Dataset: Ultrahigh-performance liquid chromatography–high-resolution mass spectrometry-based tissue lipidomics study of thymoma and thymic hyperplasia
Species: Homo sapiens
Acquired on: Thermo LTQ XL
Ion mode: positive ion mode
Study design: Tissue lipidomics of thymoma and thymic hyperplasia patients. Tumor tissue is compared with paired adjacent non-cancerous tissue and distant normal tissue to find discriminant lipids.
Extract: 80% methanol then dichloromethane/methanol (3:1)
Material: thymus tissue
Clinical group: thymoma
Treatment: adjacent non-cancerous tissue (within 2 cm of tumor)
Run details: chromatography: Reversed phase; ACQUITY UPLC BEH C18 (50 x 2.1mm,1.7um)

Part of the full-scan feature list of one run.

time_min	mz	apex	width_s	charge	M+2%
14.21	384.337	2.8e4	52	-	-
14.21	642.579	1.9e4	18	1	-
14.21	384.376	8.3e3	14	-	-
14.21	368.425	6.8e3	17	-	-
14.21	818.606	6.5e3	19	-	-
14.21	869.682	6.1e3	18	-	-
14.22	665.655	3.3e4	19	1	14
14.22	603.587	9.1e3	16	-	-
14.22	791.682	7.7e3	9	-	-
14.22	1025.918	7.3e3	15	1	-
14.22	126.055	6.9e3	9	-	-
14.25	810.682	6.0e4	14	-	-
14.25	783.612	1.0e4	30	-	-
14.27	708.614	2.9e4	12	-	-
14.27	787.706	2.3e4	9	-	-
14.27	842.661	2.2e4	25	1	20
14.27	891.885	1.4e4	16	1	-
14.27	510.551	1.2e4	14	-	-
14.27	744.590	1.1e4	24	1	-
14.27	814.559	7.9e3	19	-	-
14.29	675.675	1.6e4	23	1	-
14.29	787.720	1.5e4	11	-	-
14.29	384.364	1.2e4	17	-	-
14.29	936.747	8.1e3	10	2	-
14.30	902.697	8.3e3	14	-	-
14.32	774.602	6.6e4	12	1	14
14.32	706.597	3.1e4	13	1	-
14.32	384.356	3.1e4	55	-	-
14.32	811.684	2.9e4	14	-	-
14.32	792.565	1.6e4	50	-	-
14.32	593.596	1.3e4	18	1	-
14.33	800.616	2.1e4	16	1	-
14.33	592.602	1.9e4	11	-	-
14.33	709.617	1.3e4	12	-	-
14.35	734.629	1.6e4	10	-	-
14.35	824.615	1.0e4	14	-	-
14.35	813.638	7.4e3	12	-	-
14.35	682.587	6.5e3	13	-	-
14.35	690.603	6.5e3	14	-	-
14.35	841.577	5.9e3	36	-	-
14.36	806.648	7.0e3	18	-	-
14.36	813.546	6.9e3	24	-	-
14.36	812.689	6.8e3	18	-	-
14.36	596.597	6.4e3	7	-	-
14.38	965.765	9.0e3	10	2	-
14.40	111.091	1.9e4	29	-	-
14.40	789.702	1.3e4	7	-	-
14.40	735.634	6.4e3	12	-	-
14.40	437.345	6.1e3	29	-	-
14.41	876.683	1.6e4	11	1	-
14.41	457.399	6.6e3	30	-	-
14.44	422.303	4.9e4	146	-	-
14.44	818.589	2.7e4	41	-	-
14.44	766.655	1.6e4	22	1	-
14.44	429.391	1.3e4	11	-	-
14.44	385.341	8.5e3	24	-	-
14.44	873.639	7.9e3	23	-	-
14.44	994.785	7.2e3	11	2	-
14.46	832.239	5.1e4	11	1	46
14.46	800.651	1.0e4	15	-	-
14.46	801.628	8.5e3	13	-	-
14.46	794.687	7.6e3	11	-	-
14.46	1023.809	7.5e3	7	1	-
14.46	732.612	6.5e3	12	-	-
14.48	800.630	6.6e3	16	-	-
14.49	801.714	1.7e4	14	-	-
14.49	608.597	1.6e4	10	-	-
14.49	801.638	1.2e4	5	-	-
14.49	801.749	6.3e3	12	-	-
14.49	850.667	6.0e3	12	1	-
14.51	909.714	1.2e4	10	1	-
14.51	572.441	1.1e4	48	-	-
14.51	1024.307	8.3e3	7	1	-
14.51	878.743	6.9e3	24	1	-
14.51	338.335	6.4e3	9	-	-
14.51	785.654	6.3e3	11	-	-
14.52	767.687	3.2e4	73	-	-
14.52	200.128	9.8e3	6	-	-
14.52	778.655	8.3e3	17	-	-
14.52	660.628	7.7e3	12	1	-
14.54	679.671	2.1e4	11	1	-
14.54	871.647	1.3e4	12	-	-
14.54	802.719	8.2e3	9	-	-
14.54	656.595	7.3e3	6	-	-
14.54	707.896	6.4e3	5	3	-
14.54	820.702	6.3e3	21	-	-
14.54	609.600	6.2e3	15	-	-
14.56	905.763	2.2e4	16	-	-
14.56	833.710	2.0e4	13	1	-
14.56	872.635	1.3e4	25	-	-
14.56	616.602	1.1e4	9	-	-
14.56	792.670	9.9e3	20	-	-
14.56	840.574	9.1e3	52	-	-
14.56	935.730	8.0e3	16	-	-
14.56	816.573	7.5e3	52	-	-
14.56	144.102	6.0e3	34	-	-
14.56	273.494	5.9e3	11	-	-
14.57	823.665	1.7e4	11	1	-
14.57	789.547	1.1e4	53	-	-
14.57	619.526	8.4e3	16	-	-
14.57	812.696	7.7e3	12	-	-
14.57	781.639	6.2e3	55	-	-
14.59	694.598	6.7e3	12	-	-
14.59	803.668	6.3e3	8	-	-
14.60	852.683	3.8e4	12	1	-
14.60	598.576	1.6e4	20	-	-
14.60	904.714	8.0e3	12	-	-
14.60	102.130	7.0e3	9	-	-
14.60	710.517	7.0e3	45	-	-
14.60	832.700	6.4e3	19	-	-
14.62	764.639	1.2e4	55	-	-
14.62	845.609	8.7e3	48	-	-
14.64	904.759	4.5e4	17	-	-
14.64	930.775	3.4e4	23	1	-
14.64	681.483	3.2e4	46	1	-
14.64	614.571	2.8e4	14	1	-
14.64	776.653	1.7e4	11	1	-
14.64	819.592	1.4e4	41	1	-
14.64	812.542	1.3e4	30	-	-
14.64	958.806	1.3e4	18	1	-
14.64	522.596	1.0e4	29	-	-
14.64	760.610	7.8e3	11	-	-
14.64	429.377	7.0e3	35	-	-
14.65	666.603	3.3e4	12	1	-
14.65	668.618	2.7e4	9	1	-
14.65	645.542	1.6e4	11	1	-
14.65	829.686	1.2e4	15	1	61
14.65	661.516	8.9e3	9	-	-
14.67	808.620	1.8e4	10	1	-
14.67	834.636	1.7e4	10	1	-
14.67	522.560	1.7e4	12	1	-
14.67	802.666	1.4e4	13	-	-
14.67	876.727	6.7e3	22	-	-
14.67	732.591	6.4e3	11	1	-
14.67	401.373	6.3e3	35	-	-
14.68	1015.973	9.7e3	11	1	-
14.68	765.938	8.5e3	7	3	-
14.70	677.692	5.0e4	10	1	-
14.70	429.397	1.5e4	35	-	-
14.70	429.422	9.0e3	35	-	-
14.70	581.606	7.3e3	10	-	-
14.70	654.615	7.3e3	10	-	-
14.72	854.699	5.4e4	11	1	17
14.72	989.957	3.2e4	10	1	22
14.72	1136.804	1.7e4	11	1	32
14.72	628.599	1.6e4	10	1	-
14.72	429.418	1.3e4	40	-	-
14.72	780.635	1.1e4	41	-	-
14.72	121.120	7.0e3	25	-	-
14.73	789.672	2.3e4	35	-	-
14.73	828.683	2.1e4	17	-	-
14.73	473.394	6.1e3	34	-	-
14.75	580.602	1.7e4	10	-	-
14.75	798.680	1.6e4	10	1	-
14.75	338.333	1.0e4	31	-	-
14.75	384.326	7.1e3	43	-	-
14.76	656.582	1.8e4	31	1	-
14.76	956.789	8.5e3	14	1	-
14.76	1011.939	8.1e3	11	1	-
14.78	803.701	2.4e4	10	-	-
14.78	810.636	2.4e4	9	1	-
14.78	902.743	1.8e4	19	1	-
14.78	238.095	9.6e3	116	-	-
14.78	1046.792	7.4e3	40	-	-
14.78	649.651	7.1e3	6	-	-
14.80	784.622	2.9e4	15	1	16
14.80	198.267	1.8e4	31	-	-
14.80	928.759	1.4e4	24	1	-
14.80	765.643	7.7e3	37	-	-
14.81	384.337	2.4e4	15	1	-
14.81	974.749	2.2e4	11	-	-
14.81	663.453	1.5e4	30	-	-
14.81	200.136	1.3e4	8	-	-
14.81	880.715	8.6e3	16	-	-
14.81	338.335	7.4e3	19	-	-
14.81	812.552	6.2e3	8	-	-
14.83	818.662	1.2e4	8	1	-
14.83	815.584	1.1e4	11	-	-
14.83	384.331	1.1e4	13	-	-
14.83	804.704	1.1e4	14	-	-
14.83	648.603	9.7e3	18	-	-
14.83	760.622	6.8e3	20	-	-
14.83	644.594	6.7e3	10	-	-
14.83	648.661	6.3e3	4	-	-
14.83	860.635	6.0e3	19	-	-
14.84	815.619	2.4e4	10	1	-
14.84	845.680	1.5e4	12	-	-
14.84	1019.643	8.6e3	14	-	-
14.84	816.516	6.0e3	7	-	-
14.86	816.733	4.0e4	10	-	-
14.86	815.776	3.1e4	12	1	-
14.86	894.693	1.2e4	11	-	-
14.86	815.540	1.1e4	10	3	-
14.86	815.897	8.8e3	8	-	-
14.87	853.654	1.9e4	10	1	-
14.87	816.766	1.7e4	11	-	-
14.87	1053.950	1.7e4	14	1	34
14.87	975.752	1.5e4	11	-	-
14.87	773.273	9.4e3	12	-	-
14.87	427.327	9.0e3	10	-	-
14.87	204.179	8.3e3	13	-	-
14.87	429.313	8.1e3	8	-	-
14.87	844.723	7.9e3	15	-	-
14.87	772.274	7.8e3	23	-	-
14.87	675.648	7.7e3	7	-	-
14.87	816.872	7.0e3	8	-	-
14.87	834.679	6.3e3	15	-	-
14.89	670.610	5.9e4	13	-	-
14.89	885.663	5.3e4	13	1	17
14.89	844.677	2.8e4	11	-	-
14.89	203.928	1.8e4	12	-	-
14.89	884.676	6.2e3	14	-	-
14.89	1020.645	6.0e3	11	-	-
14.91	198.267	2.0e4	17	-	-
14.91	734.628	1.8e4	12	-	-
14.91	816.629	1.5e4	7	1	-
14.91	899.651	1.4e4	13	1	-
14.91	604.601	1.1e4	10	-	-
14.91	827.678	1.1e4	7	2	-
14.91	895.696	8.9e3	9	1	-
14.91	815.442	8.1e3	9	-	-
14.91	800.521	7.8e3	27	-	-
14.91	273.494	7.8e3	20	-	-
14.91	815.426	7.7e3	7	-	-
14.91	815.478	6.5e3	10	3	-
14.91	858.716	6.5e3	23	-	-
14.91	815.358	6.0e3	5	2	-
14.92	630.617	4.4e4	15	1	-
14.92	815.752	4.3e4	11	1	26
14.92	710.629	2.0e4	12	-	-
14.92	1031.968	2.0e4	15	-	-
14.92	200.133	1.3e4	14	-	-
14.92	674.644	1.0e4	11	-	-
14.92	667.671	9.8e3	15	-	-
14.92	816.815	7.3e3	9	-	-
14.92	965.957	7.0e3	9	-	-
14.94	708.613	6.9e4	9	1	-
14.94	815.762	3.4e4	8	1	11
14.94	815.650	2.7e4	9	1	-
14.94	671.613	2.3e4	14	-	-
14.94	1032.972	2.1e4	13	1	-
14.94	223.149	1.3e4	35	-	-
14.94	686.584	1.2e4	11	1	-
14.94	953.649	1.0e4	17	1	-
14.94	815.531	8.2e3	5	2	-
14.94	835.173	7.1e3	7	-	-
14.94	883.673	6.5e3	16	-	-
14.94	227.165	6.4e3	71	-	-
14.94	384.375	5.9e3	38	-	-
14.95	736.644	2.0e4	12	1	-
14.95	870.693	1.9e4	18	1	-
14.95	913.767	1.6e4	39	-	-
14.95	911.729	1.3e4	14	-	-
14.95	648.612	1.1e4	7	1	-
14.95	817.681	1.1e4	6	-	-
14.95	738.623	7.5e3	45	-	-
14.95	880.759	7.2e3	18	-	-
14.97	906.775	4.3e4	17	1	20
14.97	482.953	3.6e4	8	1	-
14.97	860.732	1.8e4	24	-	-
14.97	711.633	1.2e4	8	-	-
14.97	910.748	1.1e4	16	-	-
14.97	760.644	9.7e3	22	-	-
14.97	828.646	8.7e3	16	-	-
14.97	780.671	8.6e3	11	1	-
14.97	816.584	6.9e3	16	-	-
14.97	275.278	6.6e3	23	-	-
14.97	646.648	6.2e3	14	-	-
14.98	802.632	3.5e4	9	1	13
14.98	934.806	2.3e4	26	-	-
14.98	794.687	9.6e3	22	-	-
14.98	752.640	8.4e3	26	-	-
14.98	920.754	6.5e3	36	-	-
14.98	339.334	6.1e3	8	-	-
15.00	937.744	7.8e3	27	1	-
15.00	964.898	7.6e3	5	1	-
15.00	778.656	6.9e3	28	-	-
15.01	428.337	9.9e3	15	-	-
15.01	429.329	7.8e3	6	-	-
15.01	965.989	6.0e3	5	-	-
15.03	812.698	3.4e4	10	-	-
15.03	665.691	1.3e4	9	1	-
15.03	429.391	1.2e4	14	-	-
15.03	906.257	1.2e4	10	1	58
15.03	912.734	8.3e3	16	-	-
15.03	384.371	7.5e3	31	-	-
15.03	795.690	6.2e3	7	-	-
15.03	761.647	6.0e3	17	-	-
15.05	384.336	1.8e4	11	-	-
15.05	960.821	1.6e4	15	-	-
15.05	939.784	9.6e3	12	-	-
15.05	836.733	9.6e3	18	1	-
15.05	423.306	9.2e3	14	-	-
15.05	762.660	6.8e3	17	-	-
15.06	861.736	9.2e3	34	-	-
15.06	786.658	7.6e3	15	-	-
15.06	813.713	7.4e3	9	-	-
15.06	884.732	7.0e3	27	-	-
15.06	922.771	6.7e3	29	-	-
15.08	251.144	1.6e4	81	-	-
15.08	650.645	1.1e4	10	-	-
15.09	818.719	4.9e4	10	-	-
15.09	624.628	7.3e3	21	-	-
15.11	200.130	9.7e3	17	-	-
15.11	137.046	8.9e3	36	-	-
15.11	267.983	8.7e3	63	-	-
15.13	961.825	7.8e3	20	-	-
15.14	636.629	2.3e4	14	1	-
15.14	819.722	1.1e4	10	-	-
15.14	938.779	9.6e3	20	-	-
15.14	909.713	6.3e3	9	-	-
15.16	862.749	2.8e4	32	1	-
15.16	662.644	2.0e4	17	1	-
15.16	905.761	1.4e4	24	-	-
15.16	908.791	1.3e4	27	1	-
15.16	121.120	6.7e3	17	-	-
15.16	936.820	6.6e3	19	-	-
15.16	429.322	6.5e3	16	-	-
15.17	874.653	3.9e4	15	1	16
15.19	932.791	3.4e4	23	1	-
15.19	856.714	2.1e4	16	1	-
15.19	943.814	1.7e4	41	1	-
15.22	886.748	2.8e4	37	-	-
15.22	935.809	1.4e4	24	-	-
15.22	958.805	1.3e4	15	1	-
15.22	198.264	1.3e4	25	-	-
15.22	647.557	7.2e3	25	-	-
15.24	880.715	1.5e4	12	1	-
15.24	894.722	9.5e3	26	-	-
15.24	670.633	9.0e3	10	1	-
15.24	804.683	8.7e3	8	-	-
15.24	596.597	7.3e3	34	-	-
15.26	942.811	2.8e4	14	-	-
15.26	642.603	2.7e4	18	1	-
15.26	812.652	1.0e4	11	1	-
15.26	786.636	1.0e4	11	1	-
15.26	831.703	5.9e3	5	-	-
15.27	914.780	6.3e4	29	1	-
15.27	918.798	7.8e3	12	-	-
15.29	608.632	1.2e4	10	1	-
15.29	660.664	1.0e4	9	1	-
15.29	1017.989	9.4e3	8	1	-
15.29	864.739	6.1e3	10	-	-
15.30	170.066	4.6e4	125	-	-
15.30	679.707	3.9e4	9	1	10
15.30	892.772	1.4e4	8	1	29
15.30	909.695	8.3e3	17	-	-
15.32	457.436	2.9e4	87	-	-
15.32	710.629	2.9e4	15	1	-
15.32	912.764	2.8e4	37	-	-
15.32	684.613	2.8e4	21	1	13
15.32	940.794	2.0e4	22	-	-
15.32	891.704	6.0e3	34	-	-
15.34	764.675	2.8e4	9	1	11
15.34	429.374	2.1e4	15	-	-
15.34	887.752	1.7e4	36	-	-
15.34	846.291	1.5e4	14	1	61
15.34	225.149	5.9e3	19	-	-
15.35	736.645	5.9e4	10	1	27
15.35	429.377	1.5e4	8	-	-
15.35	917.719	7.1e3	16	-	-
15.37	872.708	2.1e4	12	1	-
15.37	941.799	1.4e4	22	-	-
15.37	846.693	1.1e4	10	1	-
15.39	650.644	4.3e4	10	1	-
15.39	338.331	8.0e3	14	-	-
15.40	384.336	1.8e4	30	-	-
15.40	648.664	1.2e4	13	1	-
15.40	980.275	6.7e3	9	1	57
15.40	806.685	6.2e3	20	1	-
15.40	429.328	6.0e3	10	-	-
15.42	122.096	2.1e4	57	-	-
15.42	429.395	1.5e4	18	1	-
15.42	789.680	1.2e4	12	-	-
15.42	268.076	8.0e3	11	-	-
15.42	676.659	8.0e3	14	-	-
15.44	250.956	3.9e4	116	-	-
15.44	920.828	8.4e3	5	-	-
15.44	919.735	7.8e3	40	-	-
15.45	893.719	1.4e4	35	-	-
15.45	429.419	1.4e4	34	1	-
15.45	898.724	6.8e3	16	-	-
15.45	429.423	6.4e3	9	-	-
15.45	946.831	5.9e3	15	-	-
15.47	788.675	3.7e4	13	-	-
15.47	864.765	3.7e4	19	1	-
15.47	762.660	3.0e4	15	1	-
15.47	830.662	1.8e4	8	1	15
15.47	790.691	1.6e4	15	-	-
15.47	273.254	1.1e4	72	-	-
15.47	200.136	9.6e3	13	-	-
15.47	622.648	9.1e3	9	1	-
15.47	121.125	8.5e3	12	-	-
15.47	838.750	7.2e3	24	-	-
15.48	287.074	6.3e3	81	-	-
15.48	619.525	6.0e3	18	-	-
15.50	920.819	1.2e4	18	-	-
15.52	944.827	3.2e4	33	1	-
15.52	814.691	2.8e4	12	-	-
15.52	522.559	7.0e3	8	-	-
